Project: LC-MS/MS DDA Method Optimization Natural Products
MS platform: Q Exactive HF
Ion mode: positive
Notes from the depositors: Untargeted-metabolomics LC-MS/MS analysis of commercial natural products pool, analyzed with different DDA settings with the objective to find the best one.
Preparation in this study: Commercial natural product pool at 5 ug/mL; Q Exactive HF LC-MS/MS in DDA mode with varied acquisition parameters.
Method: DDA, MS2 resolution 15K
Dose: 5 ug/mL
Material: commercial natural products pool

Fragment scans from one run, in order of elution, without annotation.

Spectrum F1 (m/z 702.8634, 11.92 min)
74.097 (I=1)
89.060 (I=2)
90.977 (I=68)
158.964 (I=60)
226.952 (I=100)
240.823 (I=1)
294.940 (I=3)
295.958 (I=1)
362.926 (I=5)
369.276 (I=1)

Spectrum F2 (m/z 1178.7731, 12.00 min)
82.921 (I=2)
90.977 (I=29)
94.971 (I=2)
158.964 (I=42)
222.002 (I=3)
226.952 (I=100)
226.972 (I=2)
294.939 (I=8)
303.337 (I=4)
362.927 (I=33)
430.913 (I=37)
498.899 (I=9)
566.888 (I=3)
573.184 (I=3)

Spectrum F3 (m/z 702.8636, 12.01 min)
89.060 (I=1)
90.977 (I=70)
121.027 (I=1)
158.964 (I=64)
226.952 (I=100)
294.940 (I=3)
303.328 (I=3)
362.926 (I=5)

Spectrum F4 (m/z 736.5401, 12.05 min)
57.071 (I=10)
64.978 (I=9)
67.056 (I=4)
74.097 (I=100)
90.977 (I=10)
158.965 (I=9)
226.952 (I=7)
447.056 (I=5)
490.088 (I=5)
495.265 (I=11)
607.384 (I=8)

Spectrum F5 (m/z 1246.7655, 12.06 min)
90.977 (I=18)
158.964 (I=36)
216.861 (I=17)
226.952 (I=100)
294.941 (I=5)
303.340 (I=4)
362.927 (I=34)
430.914 (I=41)
498.900 (I=9)
566.889 (I=4)
688.253 (I=3)

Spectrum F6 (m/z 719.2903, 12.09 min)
207.099 (I=10)
217.043 (I=19)
295.045 (I=16)
296.052 (I=34)
417.117 (I=13)
418.122 (I=11)
446.120 (I=16)
447.126 (I=9)
475.157 (I=7)
489.134 (I=9)
504.160 (I=10)
547.177 (I=12)
573.232 (I=48)
574.241 (I=100)
633.260 (I=13)
659.266 (I=43)
660.278 (I=83)
719.288 (I=51)

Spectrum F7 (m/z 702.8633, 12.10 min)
74.097 (I=2)
90.977 (I=64)
158.964 (I=61)
217.884 (I=3)
226.952 (I=100)
294.939 (I=3)
362.926 (I=7)

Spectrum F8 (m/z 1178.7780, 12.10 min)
89.978 (I=2)
90.977 (I=23)
131.914 (I=2)
158.964 (I=34)
226.930 (I=2)
226.952 (I=100)
240.873 (I=2)
294.939 (I=7)
362.926 (I=27)
430.913 (I=32)
498.901 (I=6)
566.888 (I=4)
672.416 (I=2)
1094.353 (I=2)

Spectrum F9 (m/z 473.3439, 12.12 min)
64.978 (I=11)
74.097 (I=6)
132.987 (I=9)
159.179 (I=4)
279.060 (I=5)
303.335 (I=17)
390.829 (I=4)
473.345 (I=100)

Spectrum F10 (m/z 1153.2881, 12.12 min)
90.977 (I=8)
168.086 (I=6)
226.952 (I=11)
289.112 (I=5)
303.330 (I=10)
924.455 (I=6)
1153.284 (I=100)

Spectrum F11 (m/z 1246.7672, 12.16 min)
90.977 (I=21)
158.964 (I=36)
162.975 (I=2)
185.841 (I=2)
226.926 (I=5)
226.952 (I=100)
294.941 (I=6)
303.329 (I=3)
362.927 (I=29)
430.913 (I=36)
498.903 (I=9)
566.889 (I=5)
992.940 (I=2)
1071.130 (I=2)

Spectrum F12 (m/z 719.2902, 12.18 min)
181.084 (I=8)
207.099 (I=8)
226.952 (I=7)
295.044 (I=22)
296.052 (I=31)
417.119 (I=13)
418.124 (I=10)
446.117 (I=17)
447.125 (I=9)
475.159 (I=7)
504.163 (I=13)
547.177 (I=10)
573.232 (I=50)
574.241 (I=100)
633.248 (I=14)
659.266 (I=40)
660.278 (I=89)
719.288 (I=52)

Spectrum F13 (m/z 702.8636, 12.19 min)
89.060 (I=1)
90.977 (I=70)
158.964 (I=61)
226.952 (I=100)
294.940 (I=3)
303.332 (I=1)
362.926 (I=6)

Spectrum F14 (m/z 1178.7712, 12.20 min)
90.977 (I=23)
158.964 (I=36)
226.952 (I=100)
294.938 (I=4)
362.926 (I=28)
430.914 (I=29)
498.900 (I=6)
566.885 (I=4)
715.960 (I=2)
1145.839 (I=2)

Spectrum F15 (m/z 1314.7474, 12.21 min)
90.977 (I=18)
91.976 (I=2)
158.964 (I=34)
226.926 (I=4)
226.952 (I=100)
294.939 (I=5)
362.926 (I=33)
407.888 (I=2)
430.914 (I=37)
498.904 (I=10)
504.389 (I=2)
566.888 (I=8)
634.875 (I=3)
1036.178 (I=3)

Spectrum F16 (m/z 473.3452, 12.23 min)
64.978 (I=11)
66.911 (I=4)
74.097 (I=5)
85.929 (I=4)
132.988 (I=7)
166.862 (I=5)
233.264 (I=5)
297.048 (I=5)
473.346 (I=100)

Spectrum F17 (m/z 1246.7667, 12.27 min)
90.977 (I=21)
158.964 (I=34)
208.222 (I=2)
226.952 (I=100)
294.939 (I=6)
303.335 (I=2)
362.879 (I=2)
362.927 (I=31)
414.299 (I=2)
428.363 (I=2)
430.914 (I=36)
498.902 (I=10)
566.887 (I=5)
634.874 (I=2)

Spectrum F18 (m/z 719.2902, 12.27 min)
90.977 (I=7)
207.099 (I=9)
226.953 (I=6)
239.125 (I=7)
295.046 (I=18)
296.052 (I=32)
417.117 (I=12)
418.124 (I=6)
446.122 (I=17)
447.128 (I=7)
504.162 (I=9)
547.177 (I=7)
573.233 (I=45)
574.241 (I=100)
633.247 (I=8)
659.267 (I=46)
660.277 (I=67)
719.288 (I=48)

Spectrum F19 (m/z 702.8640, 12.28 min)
90.977 (I=71)
158.964 (I=64)
226.952 (I=100)
294.938 (I=3)
303.327 (I=2)
362.926 (I=6)

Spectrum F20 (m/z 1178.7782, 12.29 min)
86.073 (I=1)
90.977 (I=20)
158.964 (I=35)
173.846 (I=1)
219.069 (I=6)
226.952 (I=100)
294.939 (I=6)
355.949 (I=1)
362.926 (I=30)
430.914 (I=27)
498.902 (I=6)
566.891 (I=3)
634.879 (I=2)
1018.125 (I=2)
1086.506 (I=2)

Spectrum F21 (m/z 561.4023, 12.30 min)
64.978 (I=9)
106.948 (I=6)
156.817 (I=7)
223.859 (I=6)
233.222 (I=7)
303.308 (I=12)
303.345 (I=12)
452.896 (I=7)
561.399 (I=100)

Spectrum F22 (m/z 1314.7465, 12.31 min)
90.977 (I=19)
122.130 (I=2)
158.964 (I=33)
223.910 (I=2)
226.952 (I=100)
294.939 (I=6)
310.772 (I=2)
362.926 (I=28)
430.914 (I=31)
498.906 (I=10)
566.889 (I=8)
1086.427 (I=2)
1184.436 (I=2)

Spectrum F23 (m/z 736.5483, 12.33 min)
53.058 (I=5)
57.071 (I=12)
64.978 (I=8)
74.097 (I=100)
90.977 (I=21)
158.964 (I=11)
167.114 (I=5)
226.951 (I=15)
227.109 (I=6)
315.987 (I=6)
375.792 (I=6)
383.141 (I=7)
396.980 (I=6)
495.264 (I=13)
549.397 (I=7)
551.322 (I=7)

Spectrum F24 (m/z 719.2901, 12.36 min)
90.977 (I=9)
158.964 (I=9)
207.099 (I=11)
226.951 (I=12)
295.045 (I=22)
296.053 (I=25)
303.319 (I=19)
417.116 (I=12)
418.122 (I=10)
446.121 (I=16)
475.158 (I=10)
504.162 (I=10)
573.232 (I=53)
574.242 (I=100)
633.250 (I=12)
659.264 (I=41)
660.277 (I=73)
719.289 (I=53)

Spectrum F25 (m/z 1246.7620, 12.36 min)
90.977 (I=19)
158.964 (I=35)
226.952 (I=100)
226.972 (I=1)
294.938 (I=5)
362.926 (I=29)
392.359 (I=2)
430.914 (I=31)
498.903 (I=9)
566.887 (I=5)
634.871 (I=2)
1069.296 (I=2)

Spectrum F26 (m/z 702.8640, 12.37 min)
90.977 (I=68)
158.964 (I=60)
226.952 (I=100)
294.940 (I=2)
362.926 (I=6)

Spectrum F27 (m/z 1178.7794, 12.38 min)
90.977 (I=24)
152.019 (I=1)
158.964 (I=36)
215.153 (I=1)
223.241 (I=1)
226.952 (I=100)
294.939 (I=5)
303.337 (I=2)
349.271 (I=1)
362.926 (I=31)
392.252 (I=1)
430.914 (I=31)
498.899 (I=9)
566.888 (I=5)
634.880 (I=2)
846.311 (I=1)
856.796 (I=1)

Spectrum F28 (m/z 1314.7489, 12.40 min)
90.977 (I=19)
158.964 (I=32)
226.952 (I=100)
275.826 (I=2)
294.940 (I=7)
362.926 (I=35)
430.914 (I=38)
498.902 (I=14)
566.891 (I=10)
634.878 (I=3)
706.412 (I=2)
761.461 (I=2)
804.747 (I=2)
825.332 (I=2)
1162.432 (I=2)

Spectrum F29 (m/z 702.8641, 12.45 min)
90.977 (I=72)
158.964 (I=64)
226.952 (I=100)
294.939 (I=3)
303.337 (I=2)
362.925 (I=5)

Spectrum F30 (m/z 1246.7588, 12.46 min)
90.977 (I=20)
158.964 (I=31)
198.005 (I=1)
226.914 (I=2)
226.952 (I=100)
259.791 (I=1)
294.939 (I=5)
296.142 (I=1)
316.285 (I=1)
362.926 (I=29)
430.914 (I=31)
498.903 (I=8)
513.767 (I=2)
529.778 (I=1)
566.890 (I=5)
578.376 (I=1)
634.867 (I=2)

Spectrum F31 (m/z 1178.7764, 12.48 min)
90.977 (I=26)
92.987 (I=1)
158.964 (I=34)
219.065 (I=5)
226.952 (I=100)
226.972 (I=1)
294.940 (I=7)
303.323 (I=2)
327.181 (I=1)
358.370 (I=1)
362.927 (I=29)
430.848 (I=2)
430.914 (I=30)
498.903 (I=7)
508.430 (I=1)
566.886 (I=4)

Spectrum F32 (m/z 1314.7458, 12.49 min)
90.977 (I=17)
98.037 (I=2)
158.964 (I=32)
208.787 (I=2)
226.952 (I=100)
226.972 (I=1)
232.926 (I=2)
238.771 (I=2)
294.939 (I=6)
303.332 (I=3)
362.926 (I=30)
430.915 (I=33)
498.901 (I=13)
530.744 (I=2)
566.887 (I=9)
634.868 (I=3)
838.622 (I=2)

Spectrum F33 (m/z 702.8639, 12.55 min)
90.977 (I=78)
158.964 (I=68)
226.952 (I=100)
294.939 (I=3)
303.334 (I=1)
362.927 (I=5)

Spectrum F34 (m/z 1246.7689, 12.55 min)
90.977 (I=20)
111.976 (I=1)
158.964 (I=31)
220.795 (I=2)
220.814 (I=2)
226.952 (I=100)
242.268 (I=1)
294.938 (I=6)
362.926 (I=29)
430.914 (I=32)
498.901 (I=8)
566.888 (I=5)
634.875 (I=2)
815.226 (I=2)
933.683 (I=1)

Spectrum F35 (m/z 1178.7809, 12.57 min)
90.977 (I=26)
128.896 (I=1)
158.964 (I=37)
226.952 (I=100)
294.937 (I=8)
303.329 (I=2)
362.926 (I=34)
387.262 (I=1)
412.464 (I=1)
430.914 (I=33)
498.904 (I=8)
566.885 (I=4)
1101.568 (I=1)

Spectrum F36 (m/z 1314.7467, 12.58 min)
90.977 (I=17)
158.964 (I=28)
178.147 (I=1)
226.952 (I=100)
294.939 (I=6)
303.327 (I=6)
362.926 (I=32)
430.914 (I=36)
498.903 (I=13)
527.530 (I=2)
566.890 (I=8)
634.875 (I=3)
905.694 (I=2)
970.998 (I=2)

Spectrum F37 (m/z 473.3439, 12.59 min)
57.961 (I=4)
64.978 (I=11)
74.097 (I=5)
90.977 (I=6)
123.026 (I=5)
132.987 (I=10)
145.973 (I=4)
164.975 (I=4)
303.332 (I=14)
473.346 (I=100)

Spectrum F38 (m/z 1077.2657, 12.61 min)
90.977 (I=46)
158.964 (I=34)
216.986 (I=11)
217.013 (I=26)
226.952 (I=76)
303.332 (I=10)
362.927 (I=13)
430.915 (I=15)
498.902 (I=5)
744.445 (I=6)
849.704 (I=7)
1077.263 (I=100)

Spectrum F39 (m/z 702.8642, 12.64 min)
90.977 (I=62)
158.964 (I=59)
226.952 (I=100)
294.939 (I=3)
303.328 (I=1)
362.926 (I=5)

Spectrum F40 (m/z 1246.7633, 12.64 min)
90.977 (I=21)
158.964 (I=36)
185.141 (I=1)
226.952 (I=100)
287.216 (I=1)
294.938 (I=6)
362.878 (I=2)
362.926 (I=30)
430.914 (I=34)
471.305 (I=1)
498.899 (I=9)
566.886 (I=6)
964.512 (I=1)

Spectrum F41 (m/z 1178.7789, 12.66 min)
90.977 (I=23)
158.964 (I=38)
226.952 (I=100)
226.972 (I=1)
294.939 (I=3)
311.821 (I=1)
316.777 (I=1)
362.927 (I=29)
430.914 (I=32)
498.902 (I=6)
566.885 (I=3)
634.875 (I=1)

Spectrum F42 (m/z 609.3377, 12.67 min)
63.069 (I=6)
64.978 (I=10)
90.098 (I=5)
90.977 (I=9)
109.050 (I=6)
136.001 (I=6)
200.954 (I=8)
217.887 (I=6)
326.220 (I=7)
471.956 (I=6)
511.708 (I=7)
609.338 (I=100)

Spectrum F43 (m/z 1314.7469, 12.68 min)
90.977 (I=20)
158.964 (I=35)
216.865 (I=7)
216.890 (I=3)
226.952 (I=100)
294.939 (I=6)
303.305 (I=2)
303.340 (I=3)
362.878 (I=3)
362.926 (I=29)
362.973 (I=3)
430.914 (I=34)
498.902 (I=10)
566.887 (I=9)
623.371 (I=2)
634.881 (I=4)
702.859 (I=2)
1067.663 (I=2)

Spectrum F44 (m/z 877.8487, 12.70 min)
86.015 (I=6)
90.977 (I=54)
129.988 (I=64)
158.964 (I=46)
197.975 (I=23)
198.956 (I=5)
220.805 (I=11)
226.952 (I=99)
229.229 (I=6)
265.962 (I=100)
351.367 (I=6)
362.925 (I=12)
401.937 (I=17)
797.009 (I=7)

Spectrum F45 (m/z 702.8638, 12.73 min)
90.977 (I=73)
158.964 (I=65)
226.952 (I=100)
226.972 (I=1)
294.940 (I=3)
362.927 (I=5)

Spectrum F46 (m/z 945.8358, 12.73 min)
90.977 (I=44)
105.088 (I=6)
129.988 (I=54)
158.965 (I=46)
197.975 (I=22)
216.984 (I=17)
217.010 (I=26)
226.952 (I=100)
265.962 (I=84)
288.073 (I=8)
303.320 (I=11)
362.929 (I=8)
391.926 (I=6)
401.935 (I=19)
459.778 (I=6)
481.964 (I=6)
511.057 (I=7)

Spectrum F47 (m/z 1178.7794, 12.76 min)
90.977 (I=24)
158.964 (I=36)
226.952 (I=100)
294.938 (I=6)
303.332 (I=3)
362.926 (I=29)
430.914 (I=30)
498.902 (I=7)
566.884 (I=3)
572.949 (I=1)
634.865 (I=2)
784.617 (I=1)

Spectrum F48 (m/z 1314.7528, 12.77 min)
90.977 (I=16)
126.937 (I=1)
158.964 (I=30)
216.868 (I=8)
226.915 (I=2)
226.952 (I=100)
294.939 (I=4)
303.314 (I=1)
362.926 (I=29)
430.914 (I=30)
498.903 (I=12)
566.886 (I=6)
634.872 (I=3)
702.866 (I=1)

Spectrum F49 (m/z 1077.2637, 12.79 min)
83.986 (I=5)
90.977 (I=49)
158.964 (I=40)
195.886 (I=5)
224.062 (I=5)
226.951 (I=87)
362.928 (I=22)
426.049 (I=4)
430.913 (I=13)
498.903 (I=6)
934.736 (I=5)
1077.265 (I=100)

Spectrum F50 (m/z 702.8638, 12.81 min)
90.977 (I=72)
158.964 (I=64)
226.952 (I=100)
294.939 (I=3)
362.927 (I=5)

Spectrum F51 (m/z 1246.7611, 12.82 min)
90.977 (I=21)
158.964 (I=34)
226.952 (I=100)
294.939 (I=6)
362.926 (I=30)
430.914 (I=35)
498.903 (I=9)
529.725 (I=1)
566.890 (I=6)
634.876 (I=3)
702.866 (I=1)
802.937 (I=1)

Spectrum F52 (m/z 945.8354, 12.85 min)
73.081 (I=5)
89.091 (I=6)
90.977 (I=35)
129.988 (I=56)
158.964 (I=47)
197.975 (I=18)
226.952 (I=100)
246.212 (I=7)
265.962 (I=76)
294.938 (I=7)
303.335 (I=9)
362.924 (I=10)
401.939 (I=15)
469.923 (I=8)

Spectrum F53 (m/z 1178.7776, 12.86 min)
90.977 (I=26)
158.964 (I=38)
218.275 (I=4)
226.952 (I=100)
294.939 (I=6)
303.324 (I=1)
362.926 (I=30)
430.914 (I=29)
498.903 (I=7)
566.889 (I=3)
574.895 (I=1)

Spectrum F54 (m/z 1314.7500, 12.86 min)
90.977 (I=16)
158.964 (I=29)
208.936 (I=1)
220.225 (I=4)
226.952 (I=100)
226.972 (I=1)
294.939 (I=6)
362.927 (I=32)
421.308 (I=1)
430.914 (I=34)
498.902 (I=12)
566.888 (I=6)
634.872 (I=3)
702.859 (I=2)
1036.725 (I=1)

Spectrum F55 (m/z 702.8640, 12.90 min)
90.977 (I=67)
158.964 (I=58)
226.952 (I=100)
294.938 (I=3)
303.329 (I=1)
362.926 (I=5)

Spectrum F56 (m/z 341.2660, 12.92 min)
64.978 (I=11)
76.076 (I=5)
142.938 (I=8)
149.115 (I=6)
303.328 (I=24)
341.266 (I=100)

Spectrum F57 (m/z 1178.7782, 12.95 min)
90.977 (I=25)
158.964 (I=33)
218.278 (I=2)
226.952 (I=100)
294.938 (I=6)
362.926 (I=30)
362.978 (I=1)
414.122 (I=1)
430.848 (I=2)
430.914 (I=29)
498.902 (I=7)
566.890 (I=2)
634.875 (I=1)

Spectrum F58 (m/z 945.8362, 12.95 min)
90.977 (I=58)
129.988 (I=53)
158.964 (I=46)
197.974 (I=14)
203.910 (I=7)
217.047 (I=12)
217.073 (I=32)
226.952 (I=99)
261.966 (I=6)
265.963 (I=100)
303.336 (I=10)
347.004 (I=7)
362.927 (I=14)
401.937 (I=12)
428.030 (I=6)
469.930 (I=9)
739.824 (I=6)
757.127 (I=7)

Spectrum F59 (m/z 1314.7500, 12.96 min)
90.977 (I=20)
158.964 (I=32)
218.215 (I=1)
220.234 (I=3)
220.835 (I=1)
226.952 (I=100)
226.972 (I=1)
294.939 (I=6)
362.873 (I=1)
362.926 (I=33)
430.914 (I=37)
476.246 (I=1)
498.903 (I=13)
566.889 (I=8)
634.873 (I=4)
702.866 (I=2)
991.494 (I=1)

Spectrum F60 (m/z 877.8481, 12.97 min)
90.010 (I=5)
90.977 (I=50)
113.081 (I=6)
129.988 (I=76)
158.964 (I=43)
197.974 (I=16)
216.796 (I=6)
225.008 (I=11)
226.952 (I=89)
265.962 (I=100)
286.233 (I=6)
350.690 (I=7)
362.926 (I=10)
401.935 (I=16)
504.388 (I=6)
572.962 (I=7)
707.739 (I=6)

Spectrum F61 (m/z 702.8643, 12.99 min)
90.977 (I=81)
158.964 (I=69)
226.952 (I=100)
294.940 (I=3)
303.324 (I=1)
362.926 (I=6)

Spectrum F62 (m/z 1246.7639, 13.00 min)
90.977 (I=25)
158.964 (I=36)
226.952 (I=100)
294.264 (I=1)
294.940 (I=6)
303.314 (I=2)
303.347 (I=2)
362.926 (I=29)
430.914 (I=32)
498.902 (I=8)
566.887 (I=5)
634.874 (I=2)
702.863 (I=2)
789.346 (I=1)
907.374 (I=1)

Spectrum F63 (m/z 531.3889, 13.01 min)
90.977 (I=29)
153.106 (I=4)
158.964 (I=11)
190.971 (I=6)
191.031 (I=4)
531.388 (I=100)

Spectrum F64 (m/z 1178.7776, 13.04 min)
90.977 (I=24)
158.964 (I=35)
218.245 (I=2)
218.271 (I=2)
226.952 (I=100)
294.938 (I=7)
303.326 (I=1)
362.927 (I=31)
430.848 (I=2)
430.914 (I=29)
498.901 (I=6)
566.891 (I=4)

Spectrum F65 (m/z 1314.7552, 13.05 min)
90.977 (I=17)
107.901 (I=1)
158.964 (I=30)
220.225 (I=3)
220.248 (I=1)
226.952 (I=100)
294.939 (I=6)
362.926 (I=32)
430.914 (I=37)
481.778 (I=1)
498.902 (I=13)
566.889 (I=8)
634.873 (I=4)
702.861 (I=2)
770.856 (I=2)
840.737 (I=1)
1108.509 (I=1)
1209.553 (I=1)

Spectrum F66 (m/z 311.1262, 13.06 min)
90.978 (I=4)
113.048 (I=3)
142.939 (I=100)
175.034 (I=22)
238.756 (I=3)
284.225 (I=3)
311.126 (I=49)

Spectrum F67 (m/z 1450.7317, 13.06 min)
158.964 (I=28)
226.952 (I=100)
294.939 (I=6)
362.926 (I=34)
388.040 (I=2)
430.914 (I=38)
498.901 (I=17)
566.888 (I=14)
574.956 (I=2)
634.873 (I=7)
702.858 (I=4)
855.933 (I=2)
906.818 (I=2)

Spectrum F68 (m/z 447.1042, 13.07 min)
62.947 (I=5)
64.978 (I=7)
90.977 (I=14)
105.093 (I=5)
106.013 (I=5)
106.951 (I=14)
142.938 (I=41)
174.938 (I=8)
175.034 (I=11)
303.339 (I=19)
311.127 (I=100)

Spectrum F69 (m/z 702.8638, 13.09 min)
90.977 (I=72)
158.964 (I=62)
226.952 (I=100)
294.938 (I=3)
362.926 (I=4)

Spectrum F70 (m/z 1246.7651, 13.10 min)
90.977 (I=23)
158.964 (I=36)
226.952 (I=100)
294.939 (I=7)
303.315 (I=2)
303.349 (I=1)
362.926 (I=27)
430.914 (I=33)
498.901 (I=9)
566.891 (I=5)
634.874 (I=1)
702.862 (I=2)
1091.762 (I=1)

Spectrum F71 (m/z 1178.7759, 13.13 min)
90.977 (I=24)
158.964 (I=33)
218.255 (I=3)
226.952 (I=100)
294.939 (I=6)
303.327 (I=1)
362.926 (I=27)
430.914 (I=25)
498.901 (I=7)
566.886 (I=3)
634.871 (I=1)

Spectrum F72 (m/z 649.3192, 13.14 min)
57.946 (I=3)
79.970 (I=3)
90.977 (I=8)
142.937 (I=4)
303.338 (I=11)
529.370 (I=24)
649.316 (I=100)

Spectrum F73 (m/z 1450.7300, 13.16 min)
158.964 (I=30)
202.142 (I=2)
221.814 (I=3)
226.952 (I=100)
294.941 (I=7)
303.197 (I=1)
362.926 (I=30)
430.914 (I=33)
495.804 (I=2)
498.901 (I=16)
511.856 (I=1)
566.890 (I=13)
634.875 (I=7)
702.863 (I=4)
820.663 (I=2)
846.384 (I=2)
1333.962 (I=2)

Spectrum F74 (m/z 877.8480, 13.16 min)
62.982 (I=9)
87.885 (I=6)
90.977 (I=55)
129.988 (I=74)
158.964 (I=58)
197.975 (I=20)
226.952 (I=92)
239.766 (I=7)
265.962 (I=100)
303.318 (I=22)
305.950 (I=7)
362.923 (I=12)
370.903 (I=5)
401.937 (I=16)
